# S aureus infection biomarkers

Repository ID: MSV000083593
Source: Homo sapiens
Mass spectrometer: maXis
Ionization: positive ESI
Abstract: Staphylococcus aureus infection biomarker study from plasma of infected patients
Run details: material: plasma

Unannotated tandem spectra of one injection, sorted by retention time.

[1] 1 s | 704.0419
246.036 [5]
643.870 [7]
644.012 [100]
645.008 [11]

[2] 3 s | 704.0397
517.907 [5]
602.017 [6]
644.014 [100]
645.015 [13]

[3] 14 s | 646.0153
90.977 [10]
158.964 [20]
164.915 [11]
191.039 [16]
191.075 [15]
196.864 [19]
198.861 [22]
203.053 [28]
206.894 [56]
208.890 [24]
216.922 [100]
218.918 [33]
221.018 [9]
226.954 [15]
232.897 [10]
254.822 [17]
256.816 [19]
258.817 [20]
264.853 [29]
266.849 [23]
268.852 [10]
274.882 [13]
324.808 [9]
382.767 [10]
390.802 [10]
392.796 [12]
402.838 [11]
644.013 [18]

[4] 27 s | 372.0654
131.998 [6]
134.022 [6]
135.001 [11]
138.905 [6]
191.042 [8]
196.033 [100]
197.035 [11]
210.050 [6]
220.995 [5]
372.064 [13]

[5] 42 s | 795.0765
168.077 [4]
174.052 [11]
175.054 [7]
203.055 [8]
643.893 [5]
644.016 [100]
645.011 [18]

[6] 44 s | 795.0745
174.051 [12]
203.059 [5]
487.024 [5]
622.031 [5]
644.005 [100]
644.961 [7]
645.009 [15]
646.005 [5]

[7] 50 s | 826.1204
146.061 [1]
159.076 [1]
188.069 [34]
189.072 [7]
203.050 [4]
205.096 [7]
206.100 [2]
227.074 [1]
249.058 [1]
478.001 [1]
540.003 [3]
622.030 [100]
623.028 [14]
624.038 [2]
644.011 [7]

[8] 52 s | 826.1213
146.060 [3]
159.090 [2]
188.071 [49]
189.073 [8]
203.053 [4]
205.095 [12]
206.103 [3]
227.080 [1]
540.010 [3]
558.016 [1]
621.818 [1]
621.920 [2]
622.030 [100]
623.033 [16]
624.034 [2]
644.016 [3]

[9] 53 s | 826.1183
144.085 [1]
146.060 [4]
159.098 [2]
170.065 [1]
188.071 [47]
189.073 [8]
203.039 [1]
205.096 [9]
206.101 [2]
249.064 [2]
621.891 [3]
622.024 [100]
622.953 [1]
623.024 [15]
624.035 [3]
644.006 [3]

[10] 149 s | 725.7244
100.074 [100]
100.112 [64]
101.115 [11]
118.084 [13]
126.092 [6]
127.097 [4]
135.081 [4]
144.100 [81]
145.107 [6]
155.117 [9]
185.118 [8]
209.085 [5]
242.084 [13]
243.088 [4]
257.086 [5]
259.105 [7]
286.083 [5]
299.169 [24]
300.173 [5]
303.094 [21]
304.101 [5]
329.078 [16]
330.080 [5]
360.117 [5]
445.043 [4]
614.104 [4]

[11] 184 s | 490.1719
103.036 [5]
135.027 [7]
143.080 [5]
162.103 [5]
176.106 [10]
180.045 [9]
181.032 [48]
182.037 [5]
183.042 [29]
191.129 [100]
192.133 [12]
209.137 [61]
210.144 [9]
221.061 [8]
223.103 [59]
224.106 [8]
225.093 [36]
251.151 [5]
252.107 [9]
254.079 [5]
264.106 [6]
296.129 [26]
314.141 [12]

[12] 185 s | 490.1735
103.038 [1]
113.022 [2]
120.011 [4]
122.025 [3]
131.032 [1]
140.999 [6]
151.078 [2]
165.040 [1]
179.110 [1]
180.046 [1]
181.035 [2]
183.046 [100]
184.049 [10]
185.047 [5]
191.130 [13]
192.131 [2]
193.121 [11]
194.127 [2]
209.140 [12]
223.103 [10]
224.106 [1]
225.093 [77]
226.096 [9]
227.087 [4]
251.104 [1]
296.130 [2]
314.139 [9]
315.141 [1]

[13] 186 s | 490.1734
103.038 [3]
113.021 [3]
120.009 [5]
141.003 [7]
150.093 [2]
151.071 [2]
159.096 [3]
180.046 [5]
182.036 [2]
183.047 [100]
184.054 [9]
185.040 [5]
188.066 [8]
191.131 [30]
192.131 [3]
193.121 [10]
194.127 [2]
201.099 [5]
205.097 [3]
208.075 [2]
209.139 [17]
223.101 [11]
224.106 [3]
225.094 [90]
226.096 [7]
278.036 [2]
296.125 [3]
314.137 [7]

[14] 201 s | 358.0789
114.036 [61]
115.038 [5]
116.049 [5]
122.026 [19]
130.048 [8]
131.044 [9]
131.993 [6]
142.031 [4]
143.064 [4]
144.043 [100]
145.046 [11]
160.042 [71]
161.043 [5]
162.022 [5]
174.051 [4]
177.032 [42]
177.999 [8]
179.046 [6]
189.067 [4]
197.069 [9]
201.066 [4]
202.049 [49]
203.053 [5]
213.065 [9]
217.064 [7]
235.021 [8]
259.065 [4]
298.050 [5]

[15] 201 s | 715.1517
122.026 [8]
127.050 [5]
130.049 [13]
145.058 [6]
154.000 [7]
160.041 [26]
177.032 [38]
177.999 [12]
179.046 [11]
195.024 [20]
202.049 [31]
217.063 [18]
223.019 [34]
231.075 [10]
235.020 [16]
259.069 [45]
260.074 [5]
280.041 [9]
298.052 [100]
299.051 [9]
300.048 [7]
328.095 [10]
355.071 [5]
385.114 [6]
418.106 [14]
481.084 [5]
556.117 [19]
557.119 [4]

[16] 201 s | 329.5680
114.036 [62]
115.042 [5]
116.049 [6]
120.011 [18]
122.025 [14]
142.031 [4]
143.064 [5]
144.043 [100]
145.046 [9]
151.982 [22]
157.074 [5]
160.041 [47]
161.041 [6]
174.056 [5]
177.033 [15]
177.998 [5]
185.070 [5]
197.069 [13]
200.037 [4]
201.062 [5]
202.049 [44]
203.050 [8]
212.081 [6]
213.064 [16]
217.063 [8]
228.078 [6]
241.034 [5]
259.055 [7]

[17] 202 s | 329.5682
114.036 [84]
115.042 [7]
120.010 [20]
122.026 [21]
130.066 [5]
142.030 [5]
144.043 [100]
145.048 [19]
151.019 [5]
151.983 [28]
155.076 [5]
157.077 [6]
160.041 [57]
162.035 [5]
171.052 [6]
177.029 [24]
177.111 [6]
189.070 [8]
197.070 [10]
200.036 [5]
201.069 [7]
202.050 [46]
203.052 [5]
212.083 [10]
213.065 [16]
215.083 [5]
217.063 [6]
241.029 [10]

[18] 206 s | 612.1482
114.037 [15]
128.051 [81]
129.052 [10]
141.019 [19]
144.044 [21]
159.028 [18]
160.042 [56]
174.057 [81]
175.065 [16]
202.049 [51]
217.066 [20]
219.077 [33]
259.055 [17]
260.103 [46]
304.084 [10]
318.062 [58]
332.080 [70]
333.089 [16]
336.076 [100]
337.086 [13]
346.119 [38]
347.122 [19]
350.092 [37]
392.126 [36]
550.143 [27]
551.163 [11]
568.162 [38]
569.157 [10]

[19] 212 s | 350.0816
114.036 [34]
116.045 [4]
122.024 [7]
130.048 [5]
131.044 [7]
142.031 [3]
144.044 [100]
145.046 [11]
160.041 [41]
161.043 [4]
162.084 [3]
163.085 [8]
172.040 [3]
177.032 [22]
177.997 [4]
179.047 [4]
186.053 [19]
188.068 [3]
189.069 [3]
191.080 [4]
205.096 [3]
206.103 [5]
217.061 [4]
227.072 [3]
228.077 [8]
235.019 [5]
245.034 [4]
298.050 [4]

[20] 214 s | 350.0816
114.036 [34]
116.049 [4]
122.026 [9]
130.049 [7]
131.045 [6]
144.043 [100]
145.046 [9]
146.059 [3]
160.041 [39]
161.047 [4]
163.088 [7]
177.033 [16]
177.997 [3]
179.045 [3]
186.053 [22]
187.084 [5]
188.070 [5]
189.069 [5]
190.087 [3]
191.078 [4]
205.099 [4]
206.102 [5]
215.081 [3]
217.063 [5]
227.066 [4]
228.076 [10]
235.021 [6]
245.039 [4]

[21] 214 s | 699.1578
114.036 [6]
122.026 [13]
130.048 [18]
144.043 [33]
145.059 [6]
160.042 [40]
177.032 [37]
177.997 [9]
178.036 [6]
179.049 [16]
186.053 [65]
195.023 [14]
215.079 [27]
223.021 [27]
235.023 [18]
243.075 [68]
244.076 [14]
280.047 [6]
287.046 [15]
298.053 [100]
299.057 [15]
300.051 [7]
312.097 [5]
364.103 [5]
369.121 [9]
385.098 [5]
402.112 [13]
540.118 [6]

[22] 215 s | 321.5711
87.028 [2]
114.036 [30]
116.048 [3]
120.010 [7]
122.027 [4]
142.030 [2]
143.062 [2]
144.043 [100]
145.047 [7]
151.983 [8]
160.041 [31]
161.043 [2]
162.036 [3]
172.041 [2]
177.033 [2]
186.053 [15]
187.056 [2]
189.067 [2]
199.047 [2]
200.037 [3]
217.062 [2]
227.068 [3]
228.075 [7]
241.031 [3]
243.024 [2]
245.039 [4]
252.076 [2]
287.048 [5]

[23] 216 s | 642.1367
114.038 [5]
116.069 [4]
120.010 [6]
122.025 [10]
144.044 [56]
145.048 [7]
151.983 [30]
160.043 [54]
161.046 [4]
177.998 [8]
186.054 [72]
187.059 [8]
195.025 [10]
215.079 [24]
228.075 [11]
241.030 [100]
242.032 [12]
243.026 [10]
243.076 [56]
244.075 [10]
287.049 [27]
360.103 [4]
364.092 [7]
384.101 [6]
402.109 [33]
403.112 [11]
483.105 [14]
484.105 [6]

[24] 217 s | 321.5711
87.027 [3]
114.036 [34]
115.038 [3]
116.033 [2]
116.051 [6]
120.010 [8]
122.026 [8]
128.049 [2]
142.031 [2]
144.044 [100]
145.048 [9]
151.982 [7]
160.042 [28]
161.042 [6]
186.055 [13]
189.069 [2]
199.050 [2]
200.036 [3]
217.066 [2]
218.026 [2]
227.068 [3]
228.076 [6]
241.035 [2]
243.020 [2]
243.076 [2]
245.036 [2]
270.085 [3]
287.048 [3]

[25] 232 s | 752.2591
128.051 [24]
144.043 [15]
146.057 [4]
160.041 [58]
161.046 [8]
174.057 [96]
175.061 [10]
176.053 [6]
186.055 [24]
203.078 [21]
244.109 [16]
255.113 [10]
283.109 [15]
301.115 [40]
302.123 [7]
303.132 [9]
320.137 [6]
330.125 [8]
333.069 [5]
333.145 [11]
334.142 [4]
376.131 [100]
377.138 [24]
378.133 [7]
402.109 [10]
420.119 [21]
421.122 [5]
422.110 [4]

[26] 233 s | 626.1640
114.036 [8]
144.042 [6]
160.044 [24]
186.052 [5]
202.048 [9]
217.066 [7]
228.079 [5]
259.053 [18]
286.081 [7]
289.943 [5]
300.051 [7]
303.040 [5]
318.061 [69]
319.068 [12]
336.075 [34]
337.074 [6]
358.058 [5]
374.118 [7]
375.084 [5]
393.096 [6]
393.966 [5]
477.998 [5]
541.009 [12]
542.005 [6]
576.126 [6]
622.024 [10]
623.030 [100]
624.031 [37]

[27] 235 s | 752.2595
100.038 [2]
114.038 [2]
128.052 [14]
144.043 [14]
146.063 [3]
160.042 [53]
161.045 [4]
162.037 [2]
174.057 [85]
175.059 [10]
176.053 [3]
186.054 [15]
187.056 [2]
203.080 [14]
244.107 [12]
245.096 [2]
283.108 [6]
284.110 [2]
301.117 [6]
330.125 [10]
331.121 [2]
359.102 [2]
376.131 [100]
377.133 [22]
378.133 [5]
402.110 [6]
420.121 [20]
421.123 [7]

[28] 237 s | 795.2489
100.037 [3]
110.071 [7]
128.051 [17]
144.042 [5]
146.060 [4]
160.041 [37]
161.044 [3]
162.037 [4]
174.058 [86]
175.058 [10]
176.050 [4]
186.054 [14]
203.079 [14]
204.086 [2]
244.108 [11]
245.111 [3]
263.139 [8]
310.142 [3]
330.123 [10]
376.034 [2]
376.133 [100]
377.095 [3]
377.136 [23]
378.130 [6]
402.105 [4]
420.117 [15]
421.124 [4]
464.220 [4]

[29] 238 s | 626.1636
114.033 [5]
144.045 [6]
160.042 [31]
172.042 [5]
186.056 [5]
202.051 [17]
204.052 [6]
217.064 [14]
259.053 [23]
260.058 [7]
300.053 [16]
303.043 [7]
318.064 [64]
319.069 [12]
336.073 [60]
337.078 [10]
374.117 [7]
375.082 [7]
414.979 [5]
477.993 [6]
478.993 [5]
540.006 [7]
541.010 [18]
576.121 [6]
594.131 [8]
622.030 [10]
623.031 [100]
624.035 [40]

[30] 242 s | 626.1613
160.040 [4]
186.961 [3]
202.050 [4]
259.053 [3]
291.942 [2]
318.065 [8]
331.948 [3]
332.963 [2]
336.074 [3]
351.958 [3]
352.958 [3]
394.975 [4]
415.992 [2]
456.000 [2]
458.969 [4]
475.992 [6]
477.003 [3]
477.997 [3]
478.991 [6]
479.986 [2]
540.002 [4]
541.008 [12]
542.017 [5]
559.011 [5]
560.011 [4]
622.034 [11]
623.031 [100]
624.034 [40]

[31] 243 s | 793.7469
110.069 [13]
169.096 [9]
169.130 [13]
174.059 [8]
183.147 [33]
185.056 [16]
185.089 [11]
197.127 [11]
203.065 [8]
211.143 [36]
213.084 [100]
214.081 [10]
228.167 [11]
230.113 [11]
231.056 [11]
263.139 [15]
284.119 [57]
285.119 [12]
311.204 [9]
339.200 [39]
399.142 [7]
443.139 [14]
502.284 [9]
511.292 [9]
514.168 [36]
516.180 [8]
763.922 [24]
764.418 [9]

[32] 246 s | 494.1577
114.034 [10]
144.043 [100]
145.046 [18]
160.041 [86]
161.047 [10]
162.037 [15]
169.102 [8]
171.119 [7]
186.026 [7]
186.053 [41]
200.035 [8]
215.082 [9]
227.073 [8]
228.074 [27]
234.044 [7]
243.017 [9]
243.079 [9]
245.043 [19]
270.090 [10]
280.214 [8]
287.049 [46]
288.055 [14]
297.214 [7]
315.236 [11]
317.113 [20]
360.105 [9]
384.090 [9]
402.116 [8]

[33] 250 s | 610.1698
97.029 [6]
113.022 [5]
114.036 [12]
141.019 [9]
144.044 [34]
145.048 [8]
160.042 [31]
162.038 [5]
174.056 [5]
186.054 [38]
228.075 [9]
243.021 [6]
270.089 [9]
274.090 [10]
287.044 [14]
300.046 [11]
301.061 [6]
318.062 [100]
319.067 [15]
320.061 [6]
336.036 [8]
336.074 [37]
356.097 [7]
376.067 [6]
402.109 [15]
560.130 [13]
561.122 [5]
578.148 [5]

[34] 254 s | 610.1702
114.037 [21]
116.070 [9]
141.019 [9]
142.031 [7]
144.043 [74]
145.046 [8]
159.024 [6]
160.042 [42]
161.042 [6]
186.055 [44]
187.057 [7]
204.051 [7]
228.072 [21]
270.086 [18]
274.092 [11]
287.048 [27]
300.051 [20]
318.064 [100]
319.066 [14]
320.057 [8]
328.109 [6]
336.074 [99]
337.079 [23]
384.097 [8]
402.110 [6]
560.130 [9]
578.150 [12]
579.151 [6]

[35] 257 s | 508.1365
114.036 [15]
144.044 [25]
148.061 [9]
160.042 [100]
172.043 [8]
189.067 [12]
197.073 [5]
200.039 [11]
201.063 [5]
202.050 [37]
203.049 [6]
213.066 [18]
217.063 [46]
218.064 [5]
225.064 [6]
228.073 [9]
231.064 [6]
241.068 [5]
242.092 [8]
245.037 [5]
254.091 [7]
259.053 [44]
268.061 [5]
285.034 [11]
294.283 [7]
303.041 [22]
305.041 [5]
374.109 [8]

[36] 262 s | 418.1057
114.035 [18]
128.054 [35]
144.043 [100]
160.042 [22]
172.040 [10]
174.057 [23]
186.054 [14]
189.073 [8]
197.071 [43]
198.076 [10]
199.051 [15]
201.060 [10]
202.048 [48]
213.062 [22]
214.100 [10]
225.065 [9]
226.068 [9]
227.068 [19]
228.078 [18]
229.043 [11]
243.024 [11]
245.038 [13]
246.037 [8]
259.052 [36]
272.054 [8]
281.113 [11]
285.034 [14]
303.042 [16]

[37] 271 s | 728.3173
115.038 [2]
137.096 [2]
141.017 [7]
159.028 [3]
162.999 [2]
179.142 [4]
181.010 [10]
187.006 [3]
191.142 [2]
194.065 [4]
196.013 [4]
199.021 [100]
200.024 [3]
205.015 [2]
206.070 [3]
215.076 [5]
217.030 [2]
232.997 [2]
251.006 [2]
267.069 [4]
276.074 [8]
285.080 [5]
319.154 [2]
372.203 [3]
377.156 [80]
378.159 [6]
393.120 [3]
411.134 [5]

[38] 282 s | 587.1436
114.038 [22]
130.049 [3]
131.045 [5]
144.044 [20]
160.042 [100]
161.045 [8]
162.040 [5]
177.033 [13]
179.048 [18]
186.054 [17]
202.049 [10]
202.083 [2]
205.011 [2]
209.004 [4]
211.018 [7]
215.080 [4]
217.065 [5]
218.057 [3]
235.019 [22]
237.015 [3]
243.075 [18]
245.036 [4]
259.065 [10]
287.047 [4]
355.075 [18]
402.106 [2]
418.105 [3]
437.107 [4]

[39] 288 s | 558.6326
114.036 [19]
126.054 [5]
129.103 [4]
142.033 [5]
144.043 [11]
160.017 [6]
160.043 [100]
162.031 [11]
174.053 [5]
177.031 [14]
178.002 [7]
186.053 [16]
195.026 [8]
197.030 [5]
202.049 [15]
215.076 [7]
220.057 [5]
223.021 [6]
227.089 [5]
235.020 [7]
242.097 [5]
243.023 [6]
243.074 [29]
245.029 [5]
259.023 [5]
259.061 [6]
291.113 [6]
298.053 [9]

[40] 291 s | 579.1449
114.037 [24]
115.039 [3]
130.050 [6]
144.042 [33]
160.042 [100]
161.043 [9]
162.035 [7]
177.031 [11]
179.047 [10]
186.053 [32]
205.012 [4]
211.020 [7]
215.079 [5]
228.072 [7]
235.018 [17]
243.028 [3]
243.075 [39]
244.080 [6]
245.033 [3]
287.044 [11]
312.097 [4]
346.088 [7]
355.072 [18]
356.071 [3]
402.110 [7]
403.106 [6]
404.105 [3]
421.119 [4]

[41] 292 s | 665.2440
162.078 [8]
188.070 [60]
189.076 [13]
205.091 [20]
206.097 [8]
215.078 [12]
233.092 [37]
234.095 [11]
255.110 [21]
291.098 [14]
315.097 [67]
315.135 [100]
316.099 [18]
316.129 [11]
325.116 [8]
333.104 [10]
341.104 [12]
425.138 [21]
443.145 [23]
444.145 [8]
467.205 [8]
488.269 [29]
489.271 [16]
506.278 [12]
511.205 [23]
512.199 [9]
529.198 [12]
622.024 [8]

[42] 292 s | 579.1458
114.036 [15]
144.044 [33]
145.047 [9]
160.041 [100]
161.042 [7]
162.022 [4]
162.040 [5]
177.030 [12]
179.047 [14]
186.055 [25]
187.051 [3]
208.994 [4]
211.023 [9]
215.079 [12]
228.072 [4]
235.022 [23]
243.076 [27]
244.079 [7]
245.041 [4]
273.031 [3]
287.048 [9]
298.053 [4]
312.098 [4]
346.076 [4]
355.074 [13]
357.093 [4]
402.108 [8]
577.374 [5]

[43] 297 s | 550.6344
114.036 [22]
122.025 [4]
130.048 [8]
144.042 [32]
145.053 [4]
160.042 [100]
161.046 [7]
162.041 [5]
177.031 [12]
179.047 [4]
186.054 [39]
187.058 [6]
201.067 [4]
215.082 [7]
216.092 [3]
227.067 [3]
228.076 [8]
235.020 [8]
243.023 [3]
243.075 [37]
244.079 [7]
245.035 [6]
270.078 [3]
287.047 [14]
298.049 [17]
364.096 [6]
402.111 [6]
540.124 [4]

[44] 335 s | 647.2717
115.039 [2]
162.088 [3]
190.084 [5]
205.097 [7]
207.113 [3]
255.113 [8]
271.107 [4]
271.143 [4]
283.105 [3]
285.123 [6]
286.130 [6]
299.137 [100]
300.140 [19]
301.117 [11]
301.148 [4]
303.131 [2]
317.112 [2]
327.130 [9]
328.135 [3]
329.149 [5]
331.125 [4]
383.158 [3]
413.170 [5]
441.163 [10]
442.172 [3]
443.181 [11]
444.185 [2]
647.271 [22]

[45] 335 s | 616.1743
89.060 [3]
107.088 [2]
213.084 [4]
241.133 [2]
242.096 [2]
285.069 [2]
299.146 [3]
311.136 [2]
336.087 [2]
429.693 [2]
453.030 [3]
492.245 [3]
493.264 [2]
498.154 [3]
529.109 [3]
543.146 [3]
555.163 [6]
557.160 [65]
558.095 [3]
558.164 [13]
559.182 [4]
614.188 [9]
616.177 [100]

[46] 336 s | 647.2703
115.038 [4]
148.076 [3]
187.087 [3]
190.086 [7]
205.096 [7]
207.112 [3]
255.111 [10]
271.108 [5]
283.108 [4]
285.124 [3]
286.129 [6]
287.136 [3]
299.138 [100]
300.141 [20]
301.117 [8]
301.147 [5]
313.154 [4]
326.127 [3]
327.133 [10]
329.151 [4]
383.161 [4]
411.152 [4]
413.170 [4]
441.166 [11]
442.165 [3]
443.181 [12]
444.185 [4]
647.274 [19]

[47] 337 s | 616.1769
164.919 [3]
217.094 [2]
218.929 [2]
299.142 [3]
492.251 [3]
494.270 [2]
498.157 [4]
555.161 [3]
556.170 [4]
557.163 [51]
558.107 [2]
558.167 [12]
559.169 [8]
614.191 [5]
616.179 [100]

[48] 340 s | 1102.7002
120.079 [50]
129.102 [9]
130.050 [11]
136.076 [100]
137.081 [13]
147.075 [28]
169.099 [18]
216.101 [14]
219.145 [12]
226.119 [10]
230.115 [21]
234.118 [9]
248.123 [73]
262.116 [12]
264.134 [10]
270.139 [19]
272.163 [11]
287.129 [8]
359.170 [9]
377.176 [13]
381.182 [9]
398.203 [17]
416.212 [81]
417.215 [25]
440.210 [24]
511.253 [13]
537.718 [9]
815.438 [11]

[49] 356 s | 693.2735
99.063 [4]
132.992 [5]
188.075 [4]
205.091 [4]
215.117 [5]
232.083 [6]
233.089 [18]
241.127 [5]
269.099 [5]
269.123 [7]
270.103 [6]
287.149 [4]
297.085 [6]
297.118 [13]
298.124 [5]
301.148 [11]
302.159 [4]
305.107 [8]
329.107 [49]
329.150 [100]
330.128 [7]
330.150 [10]
506.241 [4]
639.096 [4]

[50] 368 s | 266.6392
104.106 [33]
107.083 [8]
112.987 [11]
123.044 [9]
124.997 [17]
135.043 [66]
136.048 [7]
136.930 [13]
149.014 [14]
150.057 [6]
153.056 [25]
154.062 [12]
167.069 [28]
172.948 [19]
173.093 [7]
180.951 [7]
184.073 [38]
190.962 [26]
191.105 [17]
193.122 [15]
198.967 [16]
210.972 [8]
213.952 [7]
216.976 [28]
220.982 [7]
223.132 [100]
224.134 [32]
225.134 [8]

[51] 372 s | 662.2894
115.039 [3]
190.084 [6]
205.096 [7]
207.113 [3]
229.095 [2]
255.112 [12]
271.108 [3]
281.128 [2]
283.108 [4]
287.139 [2]
299.138 [4]
300.145 [7]
313.153 [100]
314.158 [22]
315.134 [10]
329.148 [3]
331.129 [3]
340.140 [5]
341.148 [10]
342.148 [2]
383.158 [3]
427.184 [3]
455.181 [14]
456.183 [4]
457.194 [11]
458.199 [3]
529.247 [2]
662.291 [10]
